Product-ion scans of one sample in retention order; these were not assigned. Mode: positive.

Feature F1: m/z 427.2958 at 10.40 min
425.2632, int 54 / 425.2132, int 100 / 363.0013, int 44 / 333.9906, int 28 / 235.0339, int 27 / 226.9522, int 56 / 217.0764, int 33 / 168.0570, int 27 / 158.9659, int 59 / 104.0079, int 27

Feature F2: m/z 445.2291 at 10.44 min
443.3371, int 100 / 400.2239, int 21 / 399.2415, int 28 / 389.1671, int 21 / 315.1043, int 17 / 242.9270, int 19 / 226.9549, int 25 / 195.1000, int 17 / 179.0684, int 15 / 152.9601, int 18

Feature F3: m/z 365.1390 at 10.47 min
365.1378, int 100 / 363.2841, int 4 / 363.1736, int 4 / 360.9907, int 3 / 226.9530, int 20 / 193.0761, int 4 / 186.1079, int 4 / 158.9650, int 16 / 123.0404, int 4 / 90.9761, int 13

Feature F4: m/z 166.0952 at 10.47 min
166.0989, int 100 / 149.0776, int 4 / 148.0893, int 8 / 135.0652, int 2 / 125.0888, int 8 / 125.0692, int 8 / 124.0867, int 87 / 123.0951, int 6 / 107.0629, int 4 / 84.0462, int 2

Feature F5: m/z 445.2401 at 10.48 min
445.2367, int 100 / 443.4259, int 5 / 443.3332, int 43 / 443.2252, int 6 / 399.2342, int 13 / 390.7713, int 4 / 341.1902, int 7 / 331.9447, int 7 / 254.1053, int 4 / 182.8968, int 5

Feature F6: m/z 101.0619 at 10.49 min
83.0850, int 100

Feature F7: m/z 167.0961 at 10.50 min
167.0937, int 11 / 148.0848, int 2 / 137.0961, int 2 / 126.0724, int 4 / 125.0923, int 8 / 125.0701, int 18 / 124.0886, int 100 / 108.0457, int 5 / 84.0453, int 3 / 82.0261, int 5

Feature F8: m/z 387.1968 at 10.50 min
387.2002, int 100 / 385.2944, int 21 / 385.2541, int 21 / 385.1982, int 12 / 384.1664, int 6 / 384.1087, int 7 / 341.1890, int 17 / 301.2012, int 7 / 243.0145, int 6 / 132.9629, int 5

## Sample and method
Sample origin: Homo sapiens
Instrument: impact
Study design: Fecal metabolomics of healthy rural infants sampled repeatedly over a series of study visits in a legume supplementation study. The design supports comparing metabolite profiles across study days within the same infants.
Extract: ethanol-water (9:1)
Clinical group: healthy
Material: feces
Method: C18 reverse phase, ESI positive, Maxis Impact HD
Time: day 6
Title: Malawi Legume Study
Keywords: Stool, metabolomics
Accession: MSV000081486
